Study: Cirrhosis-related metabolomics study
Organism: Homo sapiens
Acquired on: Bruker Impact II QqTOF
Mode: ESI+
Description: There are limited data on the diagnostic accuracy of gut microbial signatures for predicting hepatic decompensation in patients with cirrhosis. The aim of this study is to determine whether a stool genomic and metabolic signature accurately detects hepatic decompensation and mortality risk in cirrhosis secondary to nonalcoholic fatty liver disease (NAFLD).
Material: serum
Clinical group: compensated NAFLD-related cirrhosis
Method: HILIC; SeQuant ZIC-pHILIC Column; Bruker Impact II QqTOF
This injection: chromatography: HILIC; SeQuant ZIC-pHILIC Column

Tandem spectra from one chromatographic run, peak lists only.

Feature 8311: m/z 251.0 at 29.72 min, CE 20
15–50 % at m/z 197.0.
> 50 % at m/z 224.0; 242.0; 251.0.

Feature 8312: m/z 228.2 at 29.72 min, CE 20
> 50 % at m/z 95.1; 109.1; 83.1.

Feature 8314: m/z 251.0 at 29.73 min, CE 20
15–50 % at m/z 197.0.
> 50 % at m/z 224.0; 242.0; 251.0.

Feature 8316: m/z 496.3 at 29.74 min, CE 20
> 50 % at m/z 496.4; 184.1; 104.1.

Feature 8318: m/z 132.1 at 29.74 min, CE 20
15–50 % at m/z 86.1.
> 50 % at m/z 73.1.

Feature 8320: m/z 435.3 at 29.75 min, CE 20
> 50 % at m/z 119.1.

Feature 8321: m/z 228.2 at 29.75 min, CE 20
15–50 % at m/z 109.1.
> 50 % at m/z 95.1; 81.1; 67.1; 83.1.

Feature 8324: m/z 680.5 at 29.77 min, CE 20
15–50 % at m/z 664.5; 607.4; 665.5.
> 50 % at m/z 663.5.

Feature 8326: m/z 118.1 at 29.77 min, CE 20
> 50 % at m/z 72.1.

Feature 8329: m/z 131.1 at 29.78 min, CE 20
> 50 % at m/z 73.1; 86.1.

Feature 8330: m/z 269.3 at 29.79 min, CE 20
15–50 % at m/z 252.0.
> 50 % at m/z 251.0; 224.0; 242.0.

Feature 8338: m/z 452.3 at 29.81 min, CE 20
> 50 % at m/z 337.3; 339.3; 419.3; 417.2; 99.0; 155.0.

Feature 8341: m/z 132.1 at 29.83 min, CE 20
> 50 % at m/z 73.1; 86.1.

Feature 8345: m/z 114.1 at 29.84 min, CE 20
> 50 % at m/z 114.1.

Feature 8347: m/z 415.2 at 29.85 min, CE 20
> 50 % at m/z 119.1.

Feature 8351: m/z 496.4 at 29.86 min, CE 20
15–50 % at m/z 104.1.
> 50 % at m/z 496.3.

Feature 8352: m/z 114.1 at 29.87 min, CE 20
> 50 % at m/z 114.1.

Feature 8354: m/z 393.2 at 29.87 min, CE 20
> 50 % at m/z 149.0.

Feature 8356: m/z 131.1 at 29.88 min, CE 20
> 50 % at m/z 73.1; 86.1.

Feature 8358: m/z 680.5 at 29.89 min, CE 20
15–50 % at m/z 607.4; 665.5.
> 50 % at m/z 663.5; 664.5.

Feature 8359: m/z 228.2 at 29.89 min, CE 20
> 50 % at m/z 67.1; 95.1; 81.1; 109.1.

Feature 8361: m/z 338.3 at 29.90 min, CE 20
> 50 % at m/z 338.4.

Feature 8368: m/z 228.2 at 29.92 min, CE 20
15–50 % at m/z 69.1.
> 50 % at m/z 95.1; 109.1; 67.1; 83.1; 81.1.

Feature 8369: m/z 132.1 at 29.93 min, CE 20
15–50 % at m/z 86.1.
> 50 % at m/z 73.1.

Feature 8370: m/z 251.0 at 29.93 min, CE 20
15–50 % at m/z 197.0.
> 50 % at m/z 224.0; 242.0; 251.0.

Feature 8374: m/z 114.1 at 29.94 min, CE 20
> 50 % at m/z 114.1.

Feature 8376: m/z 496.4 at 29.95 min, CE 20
15–50 % at m/z 184.1; 104.1.
> 50 % at m/z 496.4.

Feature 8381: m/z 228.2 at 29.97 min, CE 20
15–50 % at m/z 81.1; 67.1; 109.1; 97.1.
> 50 % at m/z 95.1.

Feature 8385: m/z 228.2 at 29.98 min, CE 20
15–50 % at m/z 109.1.
> 50 % at m/z 95.1; 81.1.

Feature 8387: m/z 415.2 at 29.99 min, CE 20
> 50 % at m/z 119.1.

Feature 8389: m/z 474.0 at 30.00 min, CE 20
> 50 % at m/z 474.0.

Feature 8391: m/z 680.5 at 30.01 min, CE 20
15–50 % at m/z 607.4; 665.5.
> 50 % at m/z 663.5; 664.5.

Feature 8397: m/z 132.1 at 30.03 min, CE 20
15–50 % at m/z 86.1.
> 50 % at m/z 73.1.

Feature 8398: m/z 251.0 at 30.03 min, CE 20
> 50 % at m/z 224.0; 242.0; 197.0; 251.0.

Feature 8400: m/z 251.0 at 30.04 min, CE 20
> 50 % at m/z 224.0; 242.0; 251.0; 197.0.

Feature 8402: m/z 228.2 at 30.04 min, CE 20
15–50 % at m/z 67.1; 81.1; 175.2.
> 50 % at m/z 95.1; 109.1.

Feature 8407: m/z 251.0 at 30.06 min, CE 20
15–50 % at m/z 197.0; 251.0.
> 50 % at m/z 224.0; 242.0.

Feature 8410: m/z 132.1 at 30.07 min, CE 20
> 50 % at m/z 73.1; 89.1; 86.1.

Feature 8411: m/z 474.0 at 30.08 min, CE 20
> 50 % at m/z 474.0.

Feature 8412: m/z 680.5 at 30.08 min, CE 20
15–50 % at m/z 607.4.
> 50 % at m/z 663.5; 664.5.

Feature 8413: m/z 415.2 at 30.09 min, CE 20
> 50 % at m/z 119.1.

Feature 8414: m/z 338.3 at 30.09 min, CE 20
> 50 % at m/z 90.1.

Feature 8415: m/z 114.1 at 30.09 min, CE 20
> 50 % at m/z 114.1.

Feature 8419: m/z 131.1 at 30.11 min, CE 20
> 50 % at m/z 73.1; 86.1.

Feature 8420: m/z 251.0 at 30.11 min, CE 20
15–50 % at m/z 197.0; 251.0.
> 50 % at m/z 242.0; 224.0.

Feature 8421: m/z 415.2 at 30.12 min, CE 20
> 50 % at m/z 119.1.

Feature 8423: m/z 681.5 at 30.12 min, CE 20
4–15 % at m/z 665.5.
15–50 % at m/z 664.5; 607.4.
> 50 % at m/z 663.5.

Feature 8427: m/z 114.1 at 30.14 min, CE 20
> 50 % at m/z 70.1; 114.1.

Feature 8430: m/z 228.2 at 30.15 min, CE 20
15–50 % at m/z 67.1; 83.1; 81.1.
> 50 % at m/z 95.1.

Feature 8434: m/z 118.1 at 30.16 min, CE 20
> 50 % at m/z 72.1.

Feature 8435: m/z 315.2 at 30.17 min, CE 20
15–50 % at m/z 315.2; 95.1; 149.0.
> 50 % at m/z 91.1.

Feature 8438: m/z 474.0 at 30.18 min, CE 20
> 50 % at m/z 474.0.

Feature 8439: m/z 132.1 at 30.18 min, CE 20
> 50 % at m/z 86.1; 73.1.

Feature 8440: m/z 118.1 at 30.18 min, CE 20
> 50 % at m/z 72.1.

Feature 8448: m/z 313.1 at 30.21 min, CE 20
> 50 % at m/z 91.1.

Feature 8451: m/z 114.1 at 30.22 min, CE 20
> 50 % at m/z 114.1; 70.1.

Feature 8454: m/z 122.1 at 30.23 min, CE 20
> 50 % at m/z 122.1.

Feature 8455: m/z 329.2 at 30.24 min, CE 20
> 50 % at m/z 91.1; 149.0; 311.3.

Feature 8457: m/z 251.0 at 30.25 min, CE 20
15–50 % at m/z 251.0.
> 50 % at m/z 224.0; 242.0; 197.0.

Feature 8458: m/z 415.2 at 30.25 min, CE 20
> 50 % at m/z 119.1.
